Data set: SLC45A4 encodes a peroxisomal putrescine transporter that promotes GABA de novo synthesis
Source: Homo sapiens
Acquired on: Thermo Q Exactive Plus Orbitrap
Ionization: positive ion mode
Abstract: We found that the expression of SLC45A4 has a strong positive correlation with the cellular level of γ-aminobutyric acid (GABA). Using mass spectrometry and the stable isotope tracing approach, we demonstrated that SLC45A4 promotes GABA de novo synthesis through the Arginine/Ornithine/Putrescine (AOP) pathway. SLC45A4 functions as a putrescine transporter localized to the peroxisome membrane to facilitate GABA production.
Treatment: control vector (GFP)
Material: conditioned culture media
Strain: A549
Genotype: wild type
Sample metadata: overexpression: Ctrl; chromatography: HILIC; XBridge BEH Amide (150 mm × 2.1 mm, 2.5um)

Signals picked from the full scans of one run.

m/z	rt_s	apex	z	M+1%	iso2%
543.998	370	1.9e5	-	-	-
524.953	370	5.5e5	-	-	-
907.981	370	2.6e5	2	88	-
107.967	370	2.5e5	-	-	-
379.992	370	2.3e5	-	-	-
268.998	370	2.1e8	1	7	1
351.001	370	8.8e7	1	9	-
433.005	370	5.8e7	1	12	2
515.008	370	3.3e7	1	13	3
292.959	370	1.9e7	-	-	-
597.011	370	1.7e7	1	15	3
538.969	370	1.1e7	-	-	-
679.013	370	8.5e6	1	19	5
620.972	370	7.6e6	1	14	4
456.966	370	6.7e6	1	10	2
702.975	370	5.3e6	-	-	-
516.987	370	4.4e6	-	-	-
761.016	370	4.1e6	1	22	-
567.990	370	3.8e6	1	8	-
784.978	370	3.5e6	1	20	-
500.992	370	2.5e6	1	13	-
608.991	370	2.4e6	-	-	-
843.019	370	2.3e6	1	20	6
497.967	370	2.1e6	-	-	-
866.981	370	1.7e6	-	-	-
649.992	370	1.6e6	-	-	-
582.995	370	1.6e6	1	18	-
661.973	370	1.5e6	1	10	-
632.952	370	1.4e6	-	-	-
228.022	370	1.3e6	-	-	-
644.933	370	1.2e6	-	-	-
527.490	370	1.2e6	-	-	-
690.994	370	1.1e6	-	-	-
664.998	370	1.1e6	1	17	-
925.023	370	1.1e6	1	26	-
948.984	370	1.0e6	-	-	-
133.982	370	1.0e6	-	-	-
562.930	370	9.3e5	-	-	-
743.976	370	9.1e5	2	54	-
485.987	370	7.4e5	-	-	-
786.955	370	7.3e5	1	30	-
580.472	370	6.8e5	-	-	-
390.994	370	6.8e5	-	-	-
772.997	370	4.7e5	-	-	-
662.475	370	4.7e5	-	-	-
703.476	370	4.7e5	-	-	-
829.004	370	4.5e5	-	-	-
837.959	370	4.2e5	1	24	-
638.011	370	4.1e5	-	-	-
770.963	370	4.0e5	-	-	-
578.961	370	3.8e5	-	-	-
294.963	370	3.5e5	-	-	-
680.992	370	3.3e5	1	25	-
919.962	370	3.2e5	-	-	-
695.967	370	3.0e5	-	-	-
736.969	370	2.9e5	-	-	-
502.971	370	2.8e5	-	-	-
797.459	370	2.8e5	-	-	-
666.946	370	2.6e5	-	-	-
855.000	370	2.5e5	-	-	-
934.967	370	2.4e5	-	-	-
215.986	370	2.2e5	-	-	-
748.949	370	2.2e5	-	-	-
486.488	370	2.1e5	-	-	-
351.212	370	2.1e5	-	-	-
623.953	370	2.0e5	-	-	-
604.433	370	1.8e5	-	-	-
104.993	371	2.4e8	1	2	-
186.995	371	2.1e8	1	4	1
226.988	371	1.8e7	1	4	1
146.019	371	1.8e7	1	5	1
254.983	371	1.3e7	-	-	-
374.963	371	1.2e7	1	9	-
526.988	371	4.7e6	1	6	-
418.989	371	3.5e6	-	-	-
90.977	371	3.3e6	-	-	-
579.970	371	2.3e6	-	-	-
434.984	371	1.1e6	-	-	-
591.951	371	1.1e6	-	-	-
568.492	371	1.1e6	-	-	-
714.955	371	1.0e6	-	-	-
598.990	371	9.3e5	-	-	-
539.470	371	6.7e5	-	-	-
621.474	371	6.6e5	-	-	-
560.982	371	6.3e5	-	-	-
731.995	371	6.2e5	2	45	-
756.458	371	4.0e5	-	-	-
600.969	371	4.0e5	-	-	-
442.950	371	3.8e5	-	-	-
334.984	371	3.6e5	-	-	-
551.452	371	3.5e5	-	-	-
849.939	371	3.4e5	-	-	-
820.919	371	3.0e5	-	-	-
826.480	371	2.7e5	-	-	-
852.964	371	2.5e5	-	-	-
765.989	371	2.0e5	-	-	-
633.942	371	1.9e5	-	-	-
278.944	371	6.3e5	-	-	-
173.983	371	2.0e5	-	-	-
189.970	371	1.9e5	-	-	-
727.437	371	1.9e5	-	-	-
609.493	371	6.2e5	-	-	-
519.982	371	5.6e5	-	-	-
601.983	371	4.1e5	2	38	-
527.976	371	4.0e5	-	-	-
240.967	371	3.8e5	-	-	-
498.956	371	3.1e5	2	33	-
878.960	371	3.0e5	2	74	-
779.917	371	2.6e5	-	-	-
777.969	371	2.4e5	-	-	-
609.993	371	2.2e5	-	-	-
750.896	371	2.1e5	-	-	-
673.954	372	1.1e6	2	41	-
539.973	372	1.1e6	-	-	-
763.021	372	2.5e5	-	-	-
580.973	372	2.0e5	-	-	-
952.942	372	2.0e5	-	-	-
436.013	372	1.9e5	-	-	-
293.963	372	1.0e6	-	-	-
683.987	372	2.8e5	-	-	-
336.986	372	4.2e6	-	-	-
550.949	372	1.2e6	-	-	-
106.997	372	1.1e6	-	-	-
726.936	372	8.9e5	-	-	-
144.985	372	5.5e5	-	-	-
688.959	372	4.4e5	-	-	-
738.916	372	3.4e5	-	-	-
686.924	372	3.0e5	-	-	-
727.928	372	2.3e5	-	-	-
838.460	372	2.1e5	-	-	-
697.914	372	2.0e5	-	-	-
270.977	373	2.0e6	1	7	-
376.942	373	1.5e6	1	9	-
622.951	373	1.4e6	-	-	-
509.948	373	1.2e6	-	-	-
685.934	373	6.2e5	-	-	-
297.989	373	5.1e5	-	-	-
468.946	373	5.0e5	-	-	-
624.930	373	4.1e5	-	-	-
950.961	373	3.4e5	-	-	-
349.183	373	3.2e5	-	-	-
646.912	373	2.6e5	-	-	-
705.956	373	2.2e5	-	-	-
768.439	373	2.1e5	-	-	-
83.061	373	1.3e6	-	-	-
414.955	373	5.3e5	-	-	-
436.963	373	3.4e5	-	-	-
533.909	373	2.0e5	-	-	-
728.915	373	1.9e5	-	-	-
540.948	374	1.5e6	-	-	-
261.131	374	8.3e5	-	-	-
398.924	374	8.2e5	-	-	-
580.958	374	2.2e5	-	-	-
128.954	374	2.5e7	1	1	1
458.945	374	9.0e5	-	-	-
480.927	374	8.2e5	-	-	-
104.959	374	7.3e5	-	-	-
186.915	374	4.5e5	-	-	-
521.928	374	3.9e5	-	-	-
268.860	374	3.5e5	-	-	-
706.933	374	3.2e5	-	-	-
788.935	374	2.6e5	-	-	-
870.939	374	2.4e5	-	-	-
393.297	374	2.3e5	-	-	-
656.913	374	2.4e5	-	-	-
810.916	374	1.9e5	-	-	-
187.074	374	3.2e5	-	-	-
269.135	374	2.9e5	-	-	-
106.997	375	8.5e5	-	-	-
105.027	375	6.6e5	-	-	-
277.089	375	2.7e5	-	-	-
140.068	375	3.0e6	1	7	-
492.908	375	1.9e5	-	-	-
299.110	375	4.7e5	1	18	-
250.949	376	3.3e6	-	-	-
332.952	376	1.3e6	-	-	-
316.921	376	9.2e5	-	-	-
294.939	376	8.3e5	-	-	-
520.945	376	4.7e5	-	-	-
542.928	376	4.4e5	-	-	-
460.925	376	3.7e5	-	-	-
272.957	376	3.6e5	-	-	-
362.957	376	3.4e5	-	-	-
378.921	376	3.3e5	-	-	-
174.082	376	2.1e5	-	-	-
210.957	376	1.6e6	1	4	-
626.909	376	2.0e5	-	-	-
152.203	376	1.7e6	-	-	-
106.972	376	6.6e5	-	-	-
176.054	376	2.0e5	-	-	-
177.134	377	2.3e5	-	-	-
144.985	377	3.2e5	-	-	-
261.110	377	5.4e5	1	15	-
239.089	377	2.1e5	-	-	-
173.078	378	2.9e6	-	-	-
105.027	378	5.4e5	-	-	-
171.063	378	3.5e5	-	-	-
218.108	378	2.2e5	-	-	-
462.904	378	1.9e5	-	-	-
215.125	378	7.7e5	1	13	-
139.011	378	3.7e5	-	-	-
273.167	378	2.9e5	-	-	-
219.110	378	2.7e5	-	-	-
201.073	379	6.1e5	-	-	-
104.959	379	3.6e5	-	-	-
215.089	379	2.9e5	-	-	-
217.105	379	2.0e6	-	-	-
234.918	379	1.2e6	-	-	-
222.005	379	7.2e5	-	-	-
318.900	379	4.6e5	-	-	-
274.910	380	4.7e5	-	-	-
296.918	380	4.7e5	-	-	-
245.100	380	3.8e5	-	-	-
380.900	380	3.0e5	-	-	-
204.226	380	2.8e5	-	-	-
129.139	380	8.5e5	-	-	-
153.206	380	2.2e5	-	-	-
146.165	380	1.4e7	1	0	-
152.203	380	2.5e6	1	4	-
168.946	380	1.1e6	-	-	-
147.169	380	1.1e6	-	-	-
151.197	380	6.1e5	-	-	-
112.112	381	3.8e5	-	-	-
150.179	382	5.2e5	-	-	-
176.139	393	3.6e5	-	-	-
133.080	394	1.9e5	-	-	-
132.077	395	2.2e6	-	-	-
132.066	396	3.6e6	1	6	-
86.061	396	3.1e5	-	-	-
90.056	396	3.4e5	-	-	-
175.001	402	2.5e5	-	-	-
139.062	406	2.4e5	-	-	-
151.109	407	9.4e5	-	-	-
162.113	408	7.5e5	1	8	-
165.051	409	6.9e5	1	12	-
140.002	409	5.0e5	-	-	-
199.001	410	2.0e6	-	-	-
200.997	410	7.7e5	-	-	-
200.023	410	4.7e5	-	-	-
194.118	410	4.2e5	-	-	-
75.056	411	5.0e5	-	-	-
241.050	411	3.2e5	-	-	-
114.103	411	3.0e5	-	-	-
571.932	412	2.0e6	-	-	-
569.937	412	3.9e5	-	-	-
194.103	412	2.3e5	-	-	-
222.055	412	2.2e5	-	-	-
106.087	413	2.4e5	-	-	-
181.028	413	2.3e6	-	-	-
572.935	413	3.7e5	-	-	-
555.908	413	3.0e5	-	-	-
129.066	414	3.3e5	-	-	-
156.088	415	2.0e5	-	-	-
187.058	416	2.3e5	-	-	-
554.906	416	1.6e6	-	-	-
537.878	416	3.9e5	1	20	-
552.910	416	3.1e5	-	-	-
578.906	416	2.3e5	1	25	-
139.050	416	1.9e5	-	-	-
102.055	418	2.8e5	-	-	-
245.113	418	2.1e5	-	-	-
384.208	420	2.9e5	-	-	-
120.066	421	1.4e6	-	-	-
383.204	422	1.5e6	-	-	-
149.060	424	1.9e5	-	-	-
162.907	425	2.8e5	-	-	-
90.056	430	2.5e5	-	-	-
365.106	438	1.3e6	1	14	-
360.150	438	5.1e5	1	12	-
131.118	445	3.4e5	-	-	-
104.071	446	2.9e5	-	-	-
166.053	446	3.5e5	-	-	-
378.249	448	1.4e6	-	-	-
419.275	448	3.3e5	-	-	-
147.019	450	2.0e5	-	-	-
130.050	451	2.3e7	-	-	-
148.074	451	5.4e5	-	-	-
147.076	452	6.7e7	1	0	1
169.058	452	8.1e6	-	-	-
148.080	452	3.8e6	1	13	-
101.071	452	1.5e6	1	4	-
191.040	452	1.5e6	-	-	-
171.076	452	7.6e5	1	8	-
185.032	452	6.0e5	1	6	-
152.032	452	3.0e5	-	-	-
337.110	452	2.7e5	-	-	-
84.045	452	5.2e6	1	5	-
131.053	452	1.3e6	1	11	-
151.048	452	4.0e5	-	-	-
170.062	452	4.6e5	-	-	-
359.091	453	2.3e5	-	-	-
362.226	454	2.0e5	-	-	-
106.050	462	6.2e5	-	-	-
155.043	469	3.9e5	-	-	-
133.061	470	3.1e6	-	-	-
177.025	471	4.6e5	-	-	-
87.056	474	2.2e5	-	-	-
242.079	485	1.9e5	1	16	-
181.994	488	5.6e5	-	-	-
182.978	488	2.1e5	-	-	-
225.148	504	3.5e5	-	-	-
203.223	507	2.9e5	-	-	-
152.203	509	9.6e5	-	-	-
224.128	510	1.9e5	-	-	-
152.203	515	1.0e6	-	-	-
128.954	517	4.0e5	-	-	-
111.056	517	2.7e5	-	-	-
146.165	517	5.8e6	1	8	-
157.134	517	1.9e6	-	-	-
129.139	517	3.4e5	-	-	-
152.203	518	1.0e6	1	10	-
150.179	518	2.5e5	-	-	-
176.139	525	3.5e5	-	-	-
102.055	526	5.8e5	1	6	-
148.060	526	1.9e7	1	6	1
192.024	526	8.5e5	1	7	-
130.050	526	2.5e6	1	6	-
84.045	526	1.3e6	1	5	-
156.077	526	1.3e6	1	7	-
208.044	526	3.8e5	-	-	-
361.059	527	1.8e5	-	-	-
154.072	527	6.1e5	1	7	-
114.103	531	2.1e5	-	-	-
151.197	532	2.9e5	-	-	-
102.067	532	2.0e5	-	-	-
162.907	535	2.8e5	-	-	-
134.045	535	4.3e5	-	-	-
152.203	553	9.1e5	-	-	-
257.100	563	2.8e5	-	-	-
147.076	570	7.5e5	-	-	-
130.050	570	3.2e5	-	-	-
360.181	571	4.0e5	-	-	-
332.149	571	2.6e5	-	-	-
137.983	573	2.2e5	-	-	-
142.939	574	1.3e6	-	-	-
361.222	574	1.0e6	-	-	-
262.888	574	6.7e5	-	-	-
257.933	574	4.1e5	-	-	-
343.154	574	3.1e5	-	-	-
379.252	574	2.8e5	-	-	-
183.965	574	2.7e5	-	-	-
277.128	574	2.6e5	-	-	-
89.035	574	8.8e5	-	-	-
117.103	576	2.3e5	-	-	-
164.921	576	2.5e5	-	-	-
276.119	577	9.6e5	1	7	-
129.077	579	2.3e5	-	-	-
203.068	579	2.0e5	-	-	-
112.051	582	8.9e5	-	-	-
383.204	591	1.2e6	1	21	-
337.105	592	2.1e5	-	-	-
365.136	592	1.9e5	-	-	-
261.110	598	2.0e5	-	-	-
241.031	604	2.1e5	-	-	-
162.907	616	2.1e5	-	-	-
181.994	617	4.3e5	-	-	-
225.103	644	1.9e5	-	-	-
182.136	645	4.8e5	-	-	-
117.104	646	4.6e5	-	-	-
181.139	648	3.1e7	-	-	-
175.119	648	3.7e6	1	7	-
180.136	648	1.4e6	-	-	-
151.109	649	3.1e5	-	-	-
132.115	650	2.3e6	-	-	-
203.121	650	8.4e5	-	-	-
117.104	650	5.2e5	-	-	-
134.130	650	5.1e5	-	-	-
127.098	650	2.6e5	-	-	-
135.114	652	4.7e6	-	-	-
130.098	652	4.9e5	-	-	-
117.104	653	4.8e5	-	-	-
74.079	654	5.3e5	-	-	-
419.275	656	2.8e5	-	-	-
179.124	656	2.0e5	-	-	-
117.104	658	4.3e5	-	-	-
117.104	661	4.0e5	-	-	-
117.104	663	3.9e5	-	-	-
121.088	669	2.9e5	-	-	-
139.135	673	1.6e6	-	-	-
138.114	673	5.2e5	-	-	-
121.124	674	2.0e5	-	-	-
122.108	674	6.9e5	-	-	-
138.129	677	1.9e5	-	-	-
147.113	690	1.4e6	1	7	-
130.086	692	4.5e5	-	-	-
84.081	698	2.9e5	-	-	-
102.092	702	2.3e5	-	-	-
176.139	756	2.0e5	-	-	-
146.165	779	2.7e6	1	8	-
152.203	779	5.0e5	-	-	-
257.100	779	2.9e5	1	11	-
88.051	786	3.1e6	-	-	-
202.084	810	2.1e5	-	-	-
128.954	928	3.9e5	-	-	-
419.275	935	2.6e5	-	-	-
165.051	936	8.2e5	-	-	-
176.139	937	2.9e5	-	-	-
328.197	937	1.9e5	-	-	-
146.165	938	3.2e6	1	9	-
152.203	938	6.2e5	-	-	-
